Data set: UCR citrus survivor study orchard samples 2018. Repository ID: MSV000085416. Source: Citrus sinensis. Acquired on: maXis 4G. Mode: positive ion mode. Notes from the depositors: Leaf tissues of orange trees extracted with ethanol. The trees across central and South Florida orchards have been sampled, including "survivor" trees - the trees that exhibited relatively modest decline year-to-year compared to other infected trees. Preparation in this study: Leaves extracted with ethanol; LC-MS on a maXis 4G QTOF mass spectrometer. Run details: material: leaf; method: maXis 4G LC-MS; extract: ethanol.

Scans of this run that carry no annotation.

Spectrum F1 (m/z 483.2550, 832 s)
108.055	14
109.098	15
123.043	57
137.059	47
148.084	18
152.066	14
177.091	19
179.063	25
181.085	30
198.084	17
223.090	23
235.128	31
237.107	24
239.089	19
251.128	43
253.108	22
264.206	15
293.138	24
297.223	16
311.176	15
313.134	20
325.167	20
351.180	17
393.231	24
413.867	15
423.232	16
481.237	90
481.273	100

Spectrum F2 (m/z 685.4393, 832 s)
81.069	17
85.097	12
108.086	14
123.046	20
123.116	22
193.084	13
196.107	13
197.083	12
209.075	13
224.105	14
251.199	13
255.099	13
263.108	12
269.129	15
294.318	12
308.113	12
337.206	12
386.223	12
403.284	13
471.259	13
537.406	29
657.026	12
682.147	22
682.466	24
683.365	22
683.479	16
683.562	20
685.438	100

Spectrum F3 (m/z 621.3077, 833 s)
123.043	32
179.069	15
197.063	15
212.097	15
247.127	16
250.045	17
250.113	22
272.029	25
279.121	23
331.267	25
363.230	17
393.226	16
460.215	34
461.246	15
462.209	15
504.414	15
528.528	18
533.222	23
547.268	19
561.296	24
562.274	26
567.264	27
616.470	20
618.445	18
618.540	20
619.309	37
619.376	32
621.302	100

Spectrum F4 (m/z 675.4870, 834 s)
123.084	11
125.096	10
155.071	13
157.018	10
219.140	10
237.113	15
251.133	10
264.264	11
305.138	12
359.217	10
361.264	12
371.159	12
381.256	12
429.369	10
505.357	12
560.522	14
575.254	12
613.564	10
615.562	14
634.415	13
662.695	17
665.336	13
672.522	12
672.598	14
673.313	13
673.485	15
673.541	31
675.483	100

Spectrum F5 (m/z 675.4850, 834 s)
99.080	10
107.046	11
196.097	10
249.111	11
261.111	11
297.204	10
323.145	12
325.270	30
355.218	10
374.266	12
393.237	12
394.246	12
396.422	11
406.371	10
424.108	10
473.352	10
508.305	10
615.535	14
617.280	10
667.053	10
672.362	14
672.412	11
672.523	15
672.655	11
673.343	21
673.499	15
673.546	29
675.479	100

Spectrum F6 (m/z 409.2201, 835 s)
93.035	9
123.043	25
151.110	11
177.087	10
179.069	12
179.104	11
180.109	9
184.068	11
195.067	10
197.081	21
200.865	10
203.102	12
207.061	11
208.138	10
223.093	21
224.098	10
225.074	9
235.134	9
245.027	10
261.079	10
280.157	17
281.149	9
335.218	14
349.207	19
353.195	13
407.132	9
407.199	100
409.219	95

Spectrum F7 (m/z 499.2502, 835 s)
104.084	13
123.045	23
137.054	26
148.107	11
163.070	21
172.023	12
179.103	12
195.060	19
197.082	13
223.101	16
237.118	21
239.086	11
239.127	11
251.126	18
267.117	10
279.158	13
295.110	10
295.157	27
297.170	10
307.156	14
312.111	13
341.116	11
407.214	16
411.162	12
496.387	12
497.233	51
497.272	29
499.254	100

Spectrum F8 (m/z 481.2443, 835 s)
95.084	25
123.045	40
149.054	15
183.089	19
195.097	18
202.034	16
207.122	21
209.078	38
250.122	34
251.067	17
265.065	16
277.141	19
279.168	19
293.175	25
313.176	20
323.176	17
331.235	16
351.157	17
377.227	15
395.258	16
407.195	15
423.241	31
436.094	16
479.224	48
479.262	39
479.290	44
479.344	16
481.237	100

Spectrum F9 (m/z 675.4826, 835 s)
117.988	11
125.134	10
165.093	12
215.036	10
233.112	11
259.242	10
261.226	10
264.274	16
277.136	14
281.202	12
325.273	14
326.271	13
337.243	11
358.173	12
369.202	14
385.194	14
405.081	12
599.528	13
613.553	14
662.683	14
672.431	11
672.601	12
673.332	22
673.388	12
673.421	13
673.466	10
673.551	22
675.480	100

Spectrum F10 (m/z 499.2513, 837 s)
137.130	13
138.065	25
139.086	13
167.139	13
180.108	14
181.086	44
197.082	16
205.081	14
233.108	14
237.108	39
237.212	15
239.087	22
253.099	24
267.120	13
269.145	14
295.078	15
295.150	15
317.142	15
367.217	19
383.197	14
386.043	13
439.233	14
491.817	22
496.311	14
496.335	21
497.236	24
497.275	64
499.249	100

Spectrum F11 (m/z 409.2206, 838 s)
117.069	9
117.959	10
123.043	28
125.022	20
137.055	8
148.084	9
163.079	12
179.104	14
183.122	9
193.125	14
205.008	14
221.120	18
233.034	9
237.111	13
240.130	10
277.141	9
279.122	9
279.157	9
281.138	17
309.157	9
320.845	12
337.164	14
343.217	9
347.251	17
363.241	13
389.161	9
407.207	100
409.216	87

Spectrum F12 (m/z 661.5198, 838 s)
153.089	10
163.076	10
211.092	8
221.122	9
237.189	12
239.004	9
281.155	9
295.156	10
310.134	9
311.178	10
312.144	8
345.148	10
358.214	10
367.258	9
369.154	8
383.213	8
386.357	11
414.167	9
418.313	14
420.316	10
433.314	10
440.194	8
473.302	8
486.756	9
641.911	11
659.501	19
659.555	11
661.513	100

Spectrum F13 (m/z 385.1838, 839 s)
113.065	11
123.041	44
124.043	9
137.059	51
140.044	11
157.085	10
169.052	11
179.069	34
197.082	13
198.076	16
201.063	11
209.081	9
223.095	10
235.097	11
237.116	13
253.086	11
253.108	12
255.117	29
270.107	10
275.095	10
311.151	10
339.979	12
359.082	18
365.241	13
383.106	10
383.170	47
383.202	28
385.184	100

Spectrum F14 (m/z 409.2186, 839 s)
97.104	14
111.070	11
123.043	15
142.091	10
150.069	10
166.054	11
173.083	13
177.088	10
181.091	11
189.085	14
193.081	16
227.097	11
235.138	13
237.106	51
281.133	11
286.007	12
289.141	17
335.179	14
347.219	10
349.190	12
350.171	19
352.172	12
367.256	13
389.265	10
407.173	15
407.207	79
407.338	13
409.217	100

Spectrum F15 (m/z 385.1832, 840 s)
81.031	17
95.088	9
121.063	14
123.042	71
125.048	8
137.059	21
151.072	13
161.098	9
169.165	10
173.024	11
179.071	16
181.086	23
195.102	15
197.079	13
199.133	8
209.077	11
211.093	21
237.100	14
243.084	8
253.108	22
255.117	14
271.092	9
295.153	12
311.152	20
331.275	11
383.167	46
383.200	57
385.186	100

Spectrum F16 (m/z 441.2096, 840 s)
80.025	13
123.041	78
124.047	19
140.118	11
149.095	14
154.995	10
181.086	22
197.079	29
209.084	22
211.097	33
211.136	12
213.122	12
220.103	21
237.108	10
251.120	24
253.107	26
254.145	15
255.123	18
267.120	18
269.097	12
310.129	11
311.145	34
311.186	10
352.219	11
353.152	17
411.195	12
439.229	100
441.203	30

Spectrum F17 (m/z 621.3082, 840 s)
97.063	11
137.058	10
141.094	12
148.976	12
151.031	10
163.112	12
205.991	11
223.094	15
231.065	10
247.097	12
249.111	17
261.110	13
271.115	10
274.939	11
335.149	11
347.224	12
351.180	11
375.158	10
417.340	14
433.237	12
531.377	10
562.285	10
576.807	10
618.423	19
619.097	10
619.288	15
619.437	24
621.306	100

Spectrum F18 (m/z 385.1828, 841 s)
93.031	22
121.061	15
123.042	30
137.057	70
138.061	15
164.077	13
169.047	14
177.088	45
179.072	14
194.089	15
195.104	19
197.081	22
211.088	12
225.107	12
237.111	21
239.110	12
255.124	37
265.972	18
309.165	15
311.144	22
319.089	12
325.153	18
327.132	12
383.167	50
383.212	31
383.310	16
383.342	15
385.183	100

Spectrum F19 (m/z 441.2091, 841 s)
115.963	17
121.061	19
123.039	30
123.119	35
125.021	34
137.057	41
163.072	18
165.056	25
193.080	28
195.098	33
200.940	18
205.146	19
209.084	17
211.096	27
221.118	24
225.079	19
225.105	18
240.104	17
249.064	20
253.107	24
279.138	18
295.147	42
311.147	40
313.159	17
361.199	17
410.996	17
439.195	100
439.231	94

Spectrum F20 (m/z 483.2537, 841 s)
83.080	16
123.036	19
137.059	10
151.070	14
153.051	13
164.108	10
175.086	12
179.111	24
182.079	11
197.079	16
201.129	11
209.079	12
235.129	20
237.101	12
239.084	10
267.105	13
269.108	9
282.109	9
309.170	15
315.120	9
321.240	10
351.185	12
353.187	13
365.145	10
368.055	16
407.214	9
480.303	12
481.247	100

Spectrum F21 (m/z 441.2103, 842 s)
81.028	10
121.062	14
123.042	23
135.081	15
137.057	21
177.086	15
181.083	26
193.087	15
196.105	23
205.085	18
209.077	22
219.104	13
223.079	11
223.168	11
225.081	11
235.128	19
237.111	42
239.125	14
274.126	12
292.166	12
297.125	11
307.124	11
352.675	12
399.177	13
426.097	11
439.191	46
439.230	68
441.213	100

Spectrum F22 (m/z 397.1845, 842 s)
78.979	30
86.917	20
121.963	22
123.042	47
137.056	37
165.091	25
169.054	24
181.087	38
197.088	26
203.101	31
207.097	30
209.077	55
211.093	37
212.094	20
223.094	29
251.121	31
267.119	35
275.165	23
278.088	28
309.118	32
311.157	20
321.163	36
323.143	27
335.220	20
395.123	29
395.165	96
395.205	100
395.242	55

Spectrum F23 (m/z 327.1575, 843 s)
91.055	4
121.100	4
123.043	7
163.034	4
173.060	7
192.872	5
197.102	4
214.138	5
215.103	8
227.069	6
232.078	4
239.072	42
241.053	19
251.129	5
253.089	8
253.110	11
255.065	12
259.102	6
270.089	6
271.056	4
271.097	23
285.109	16
297.115	14
298.111	11
325.165	11
325.191	5
325.244	5
327.160	100

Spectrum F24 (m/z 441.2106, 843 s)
109.025	12
121.061	26
123.041	63
137.059	19
163.073	22
164.082	12
169.048	23
193.087	23
197.077	26
209.078	17
213.077	15
222.120	19
235.131	13
237.107	25
251.128	20
253.115	19
264.052	15
269.145	16
271.126	14
298.992	17
311.145	19
323.158	12
383.138	16
389.704	26
390.217	25
439.190	17
439.234	94
441.211	100

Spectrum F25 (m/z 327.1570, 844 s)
117.958	5
137.057	7
149.137	4
197.080	4
210.063	4
215.889	8
229.052	6
237.117	7
239.068	25
240.080	8
241.047	13
243.064	6
253.086	9
255.067	4
256.074	5
257.082	4
259.098	5
261.894	4
262.900	4
269.083	5
271.098	24
285.113	16
297.104	7
311.130	5
325.150	4
325.206	4
325.325	4
327.161	100

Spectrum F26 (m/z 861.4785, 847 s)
123.117	3
185.111	3
188.052	3
209.085	3
219.222	4
250.278	3
253.144	3
329.033	15
331.286	3
345.043	3
377.274	3
437.219	3
456.827	3
481.310	4
493.950	3
513.383	4
583.253	8
584.250	6
585.252	5
605.236	26
606.246	6
607.238	3
693.463	3
769.595	3
857.233	3
857.628	5
859.645	3
861.479	100

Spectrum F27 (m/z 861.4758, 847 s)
125.930	2
169.041	3
175.072	3
189.015	3
221.082	3
237.173	3
270.985	10
286.983	5
290.993	3
301.210	3
303.223	3
323.198	3
329.030	15
346.026	3
443.221	3
457.224	3
559.512	3
570.288	3
583.250	14
584.238	3
586.263	3
605.242	17
606.247	6
607.227	6
857.659	4
858.109	4
859.835	3
861.474	100

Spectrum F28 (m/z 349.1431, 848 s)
90.092	8
113.058	12
135.079	5
137.056	8
137.093	7
141.053	6
145.102	6
155.104	7
179.146	7
193.164	7
203.110	10
219.097	4
233.120	12
235.092	12
261.184	5
263.162	6
281.184	3
283.114	8
287.125	6
291.233	6
292.156	5
293.137	5
303.155	4
305.134	10
313.070	8
347.186	5
347.259	15
349.141	100

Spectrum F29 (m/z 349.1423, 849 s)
81.030	6
83.050	10
112.082	6
138.067	5
150.124	6
179.064	5
217.125	10
218.186	7
221.075	11
235.096	10
247.132	7
250.142	5
251.060	6
251.127	8
253.149	7
277.103	6
287.113	6
289.163	5
291.123	7
294.127	6
303.166	7
313.068	5
315.134	8
347.147	21
347.182	21
347.223	10
347.253	10
349.145	100

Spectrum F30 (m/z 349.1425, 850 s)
123.082	6
149.134	7
179.072	4
179.140	7
187.036	5
194.089	5
223.093	4
233.118	4
235.105	5
238.123	5
245.120	4
271.128	3
287.012	4
289.140	6
291.201	9
292.163	4
293.139	9
294.138	4
295.130	3
303.164	3
303.199	4
321.125	4
333.302	5
347.179	15
347.232	7
347.257	14
347.361	7
349.143	100

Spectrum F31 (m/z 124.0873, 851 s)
123.083	17
123.116	2
123.964	11
124.087	100

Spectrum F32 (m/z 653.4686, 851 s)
109.030	7
123.044	11
137.057	11
183.061	7
217.101	7
237.111	13
251.128	10
251.184	7
259.082	7
260.739	7
282.280	11
283.112	7
293.128	7
354.164	7
391.185	8
392.259	9
404.214	8
423.236	7
428.224	7
445.258	8
483.163	9
537.563	10
573.055	8
590.425	7
650.279	9
650.375	7
651.386	12
653.477	100

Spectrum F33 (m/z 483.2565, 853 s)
80.062	11
121.060	16
123.043	21
153.062	15
165.058	11
179.109	19
181.082	28
198.079	13
221.150	15
235.130	18
235.237	12
237.104	19
239.093	11
295.157	23
296.169	11
298.139	11
310.948	12
352.177	15
367.208	16
421.217	12
421.253	12
440.306	15
449.321	15
453.329	17
480.273	22
481.204	29
481.240	98
483.254	100

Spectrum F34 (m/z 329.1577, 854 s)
80.022	7
93.071	7
117.961	8
123.042	12
137.059	15
145.068	7
155.085	16
165.091	7
166.087	7
169.107	8
175.041	8
184.081	10
197.099	10
199.027	8
235.116	8
239.069	16
241.091	10
242.051	9
243.142	9
253.092	12
255.065	10
270.888	9
271.096	50
285.113	44
286.117	11
298.120	10
327.160	100
329.157	46

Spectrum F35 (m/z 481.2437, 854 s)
81.068	18
121.062	26
123.043	48
131.074	17
160.039	21
165.054	17
171.106	16
179.046	17
181.078	16
197.072	23
205.085	19
223.094	16
237.107	38
240.099	15
251.128	41
267.895	17
293.176	20
295.151	30
307.160	25
309.140	16
343.994	15
374.204	16
403.255	21
441.113	20
442.113	20
479.184	17
479.234	64
481.242	100

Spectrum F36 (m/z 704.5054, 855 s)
139.076	9
190.172	14
193.096	12
209.077	19
212.097	12
267.120	10
295.188	9
297.080	11
325.218	9
339.162	9
344.018	13
369.163	11
385.186	25
401.177	12
433.246	12
435.114	9
443.226	9
499.216	10
555.444	9
700.711	13
700.987	9
701.371	10
701.420	10
701.634	12
701.804	18
702.279	9
702.370	20
704.503	100

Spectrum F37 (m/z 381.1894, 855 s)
111.001	12
123.040	33
137.057	10
137.104	14
166.046	9
170.053	9
179.068	9
179.101	10
193.159	13
205.045	9
209.077	10
215.076	12
227.085	9
237.106	15
251.127	29
253.097	10
271.095	13
272.095	9
295.043	9
313.102	10
313.152	29
314.153	17
317.125	10
324.154	9
376.347	11
379.169	31
379.211	15
381.194	100

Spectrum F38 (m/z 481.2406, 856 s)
101.066	15
123.042	61
123.079	16
137.058	20
164.073	16
181.085	25
191.070	26
195.099	16
208.063	18
221.113	23
237.103	17
249.156	17
250.128	20
254.093	15
263.121	16
293.134	30
295.151	14
349.207	15
349.266	16
351.177	28
353.205	19
367.214	29
405.217	16
478.248	22
479.224	30
479.268	33
479.338	32
481.244	100

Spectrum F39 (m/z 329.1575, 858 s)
83.086	6
91.053	8
123.043	14
128.065	5
128.111	6
131.050	5
163.002	7
164.071	6
185.056	7
197.078	10
236.887	6
239.073	19
240.077	9
241.046	8
243.059	7
253.094	9
255.120	10
259.099	18
263.896	7
271.099	18
272.103	13
285.110	31
297.118	8
298.108	6
311.132	6
327.158	100
327.229	10
329.156	39

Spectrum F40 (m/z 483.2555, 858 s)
123.042	81
137.025	16
138.060	26
139.076	16
145.097	16
167.043	28
181.083	19
195.123	16
209.079	36
223.093	26
225.120	22
237.112	36
265.142	17
280.155	19
291.230	16
351.184	43
353.192	19
354.194	18
359.177	16
369.177	16
387.209	17
395.168	17
421.250	20
440.311	24
480.264	26
481.240	100
481.295	39
483.257	80

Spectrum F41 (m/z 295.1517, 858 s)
123.042	9
137.058	5
158.966	17
165.085	5
167.017	3
179.069	6
193.089	4
195.103	8
205.081	13
221.122	4
222.091	2
228.076	3
231.101	5
235.102	3
235.129	18
236.094	3
237.111	35
237.153	7
238.122	5
248.982	6
252.114	4
252.962	6
255.134	6
265.100	5
293.100	4
293.136	8
293.176	8
295.153	100

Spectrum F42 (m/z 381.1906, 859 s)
122.891	9
123.044	12
123.079	8
151.075	8
158.963	8
165.094	8
181.081	13
193.072	9
197.084	8
209.078	58
211.096	9
215.044	11
215.066	9
263.201	9
264.925	9
272.102	10
279.187	9
281.136	15
288.278	10
297.166	9
313.144	15
314.151	23
319.222	11
320.156	10
379.135	16
379.178	47
379.249	11
381.188	100

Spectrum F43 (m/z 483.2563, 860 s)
123.041	100
125.022	84
135.077	42
137.058	58
179.066	68
181.085	79
183.074	45
193.085	52
195.059	47
195.106	54
210.087	51
219.096	52
237.116	89
239.088	43
249.103	39
266.098	41
279.112	51
293.138	52
298.139	50
351.174	71
353.199	39
354.202	60
435.181	41
464.414	40
480.296	62
481.209	50
481.245	97
481.279	84

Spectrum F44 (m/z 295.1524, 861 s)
90.976	24
115.962	12
123.040	5
123.081	5
124.048	5
125.015	3
143.890	6
155.105	6
158.971	9
165.025	6
177.089	10
179.066	14
181.086	7
195.109	6
223.092	13
235.098	4
235.125	5
237.110	28
248.159	8
253.074	5
260.225	5
275.181	5
277.249	6
279.236	5
293.117	4
293.172	18
293.201	7
295.150	100

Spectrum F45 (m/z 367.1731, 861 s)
96.998	22
123.043	30
125.096	18
137.055	59
137.099	20
177.089	19
179.073	25
181.085	33
183.068	45
191.063	20
191.102	21
193.086	21
195.068	20
205.092	22
221.103	21
233.102	21
237.104	39
239.122	20
251.101	29
251.123	30
252.874	21
265.149	19
279.166	33
281.139	24
284.724	19
307.150	33
365.131	69
365.190	100

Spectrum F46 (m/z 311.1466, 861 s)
121.106	9
137.059	8
146.950	9
153.043	6
162.968	6
173.136	6
181.087	16
193.083	18
195.110	15
196.064	9
213.056	8
237.104	6
238.105	8
245.085	8
251.087	13
251.128	9
252.077	7
252.135	6
253.103	6
255.114	8
275.129	12
292.167	8
292.234	7
293.134	6
295.323	6
309.134	62
309.208	7
311.151	100

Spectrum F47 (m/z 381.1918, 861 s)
118.971	22
121.059	20
123.044	66
137.057	33
149.060	22
163.073	45
169.047	39
179.093	25
193.083	20
195.104	33
209.079	100
215.034	20
222.147	21
223.091	28
237.113	69
251.093	24
251.124	51
253.144	40
255.120	23
267.128	22
279.189	23
309.135	21
313.143	72
323.110	25
331.208	21
379.174	92
379.204	71
379.252	28

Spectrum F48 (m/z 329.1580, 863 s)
90.979	9
122.073	8
128.058	8
137.057	12
153.071	9
163.070	8
180.077	8
197.075	10
201.086	8
203.029	9
211.074	15
215.071	11
225.094	11
229.054	11
239.069	35
240.077	15
252.901	14
255.065	12
257.085	8
259.101	12
271.096	19
281.082	12
285.111	13
297.112	26
327.095	9
327.158	100
327.257	10
329.160	52

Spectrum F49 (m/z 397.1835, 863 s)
123.041	52
139.036	12
153.051	16
167.070	13
177.082	13
181.088	15
191.071	22
196.070	17
197.078	14
201.059	15
209.078	27
219.010	13
225.103	15
237.109	24
249.114	14
251.085	14
267.123	22
285.124	13
293.135	18
293.170	25
294.143	13
327.098	15
355.208	16
395.166	62
395.207	55
395.238	19
395.283	25
397.182	100

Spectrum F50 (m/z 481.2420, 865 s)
135.073	33
138.028	26
139.033	32
152.083	27
163.084	38
164.084	26
165.049	28
181.084	80
203.104	37
207.134	28
221.140	37
226.011	29
237.112	100
243.087	26
249.142	28
295.152	50
335.180	35
345.155	39
361.277	40
365.299	29
375.228	38
410.194	40
426.489	40
428.921	44
455.966	32
467.358	32
478.323	61
479.235	65

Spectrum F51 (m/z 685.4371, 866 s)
95.085	7
123.042	9
132.991	5
161.138	5
221.119	5
223.096	5
253.116	5
284.301	5
295.150	5
311.149	9
313.325	5
319.196	5
325.131	5
354.241	5
367.172	5
367.209	7
437.194	5
646.017	6
681.702	9
682.303	5
682.495	75
682.990	91
683.325	18
683.396	6
683.426	6
683.491	54
683.672	5
685.436	100
